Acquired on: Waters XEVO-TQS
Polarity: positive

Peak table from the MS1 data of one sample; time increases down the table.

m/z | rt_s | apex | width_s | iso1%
236.331 | 309 | 1.0e7 | 45 | -
508.577 | 309 | 9.7e6 | 10 | -
235.627 | 309 | 8.6e6 | 90 | -
507.873 | 309 | 8.3e6 | 8 | -
509.345 | 309 | 8.1e6 | 12 | -
236.459 | 309 | 7.8e6 | 39 | -
177.675 | 309 | 7.4e6 | 106 | -
509.025 | 309 | 6.6e6 | 14 | -
508.705 | 309 | 6.2e6 | 14 | -
509.281 | 309 | 6.0e6 | 10 | -
295.113 | 309 | 4.4e6 | 14 | -
182.414 | 309 | 4.0e6 | 55 | -
176.971 | 309 | 3.8e6 | 14 | -
236.651 | 309 | 3.8e6 | 16 | -
239.085 | 309 | 3.7e6 | 59 | -
295.561 | 309 | 3.7e6 | 18 | -
221.091 | 309 | 3.1e6 | 14 | -
295.305 | 309 | 3.0e6 | 12 | -
552.880 | 311 | 9.4e6 | 12 | -
553.393 | 311 | 9.1e6 | 14 | -
553.265 | 311 | 9.0e6 | 14 | -
553.329 | 311 | 8.8e6 | 14 | -
553.585 | 311 | 8.5e6 | 14 | -
553.201 | 311 | 7.2e6 | 12 | -
118.056 | 311 | 3.8e6 | 31 | -
181.646 | 311 | 3.6e6 | 29 | -
118.312 | 311 | 3.1e6 | 24 | -
55.679 | 311 | 2.4e6 | 18 | -
222.500 | 311 | 2.4e6 | 12 | -
552.112 | 313 | 2.0e7 | 6 | -
552.240 | 313 | 1.9e7 | 6 | -
552.304 | 313 | 1.9e7 | 14 | -
552.048 | 313 | 1.9e7 | 6 | -
552.176 | 313 | 1.8e7 | 6 | -
552.432 | 313 | 1.8e7 | 12 | -
551.984 | 313 | 1.8e7 | 12 | -
552.560 | 313 | 1.6e7 | 14 | -
551.920 | 313 | 1.5e7 | 8 | -
552.368 | 313 | 1.5e7 | 8 | -
552.496 | 313 | 1.4e7 | 14 | -
551.856 | 313 | 1.3e7 | 6 | -
551.792 | 313 | 1.2e7 | 6 | -
552.624 | 313 | 1.1e7 | 14 | -
553.008 | 313 | 8.8e6 | 14 | -
552.816 | 313 | 8.5e6 | 12 | -
553.457 | 313 | 8.5e6 | 14 | -
553.137 | 313 | 8.5e6 | 12 | -
552.752 | 313 | 5.6e6 | 14 | -
179.148 | 313 | 3.6e6 | 37 | -
145.977 | 313 | 3.3e6 | 18 | -
113.957 | 313 | 3.2e6 | 31 | -
597.311 | 315 | 2.0e7 | 12 | -
597.375 | 315 | 1.9e7 | 12 | -
236.139 | 315 | 1.3e7 | 49 | -
235.691 | 315 | 1.3e7 | 51 | -
597.183 | 315 | 1.3e7 | 12 | -
235.947 | 315 | 1.3e7 | 59 | -
235.819 | 315 | 1.2e7 | 51 | -
236.395 | 315 | 9.5e6 | 39 | -
597.695 | 315 | 9.3e6 | 10 | -
178.444 | 315 | 6.4e6 | 94 | -
236.523 | 315 | 5.6e6 | 12 | -
69.000 | 315 | 5.0e6 | 61 | -
146.041 | 315 | 3.8e6 | 63 | -
214.240 | 315 | 3.8e6 | 14 | -
129.263 | 315 | 3.7e6 | 14 | -
118.120 | 315 | 3.7e6 | 29 | -
145.849 | 315 | 3.7e6 | 77 | -
162.883 | 315 | 3.6e6 | 18 | -
146.105 | 315 | 3.5e6 | 16 | -
214.304 | 315 | 3.4e6 | 20 | -
252.019 | 315 | 3.2e6 | 12 | -
238.893 | 315 | 2.7e6 | 22 | -
236.075 | 317 | 1.3e7 | 51 | -
177.867 | 317 | 9.1e6 | 116 | -
68.744 | 317 | 4.8e6 | 100 | -
150.331 | 317 | 3.8e6 | 29 | -
222.436 | 317 | 3.6e6 | 143 | -
221.732 | 317 | 3.6e6 | 222 | -
236.844 | 317 | 3.2e6 | 12 | -
117.671 | 317 | 3.1e6 | 33 | -
117.607 | 317 | 2.8e6 | 12 | -
99.804 | 319 | 1.3e7 | 112 | -
222.180 | 319 | 6.0e6 | 88 | -
68.936 | 319 | 5.2e6 | 128 | -
170.695 | 319 | 3.9e6 | 22 | -
145.593 | 319 | 3.2e6 | 65 | -
227.495 | 319 | 3.1e6 | 12 | -
145.080 | 321 | 5.5e7 | 102 | -
145.208 | 321 | 4.9e7 | 94 | -
684.571 | 321 | 3.8e7 | 6 | -
178.124 | 321 | 1.0e7 | 118 | -
145.721 | 321 | 3.8e6 | 84 | -
88.085 | 321 | 3.7e6 | 65 | -
279.617 | 323 | 7.4e6 | 67 | -
194.389 | 323 | 6.6e6 | 24 | -
279.681 | 323 | 6.4e6 | 57 | -
217.249 | 323 | 5.1e6 | 59 | -
294.985 | 323 | 4.8e6 | 20 | -
99.484 | 323 | 3.6e6 | 39 | -
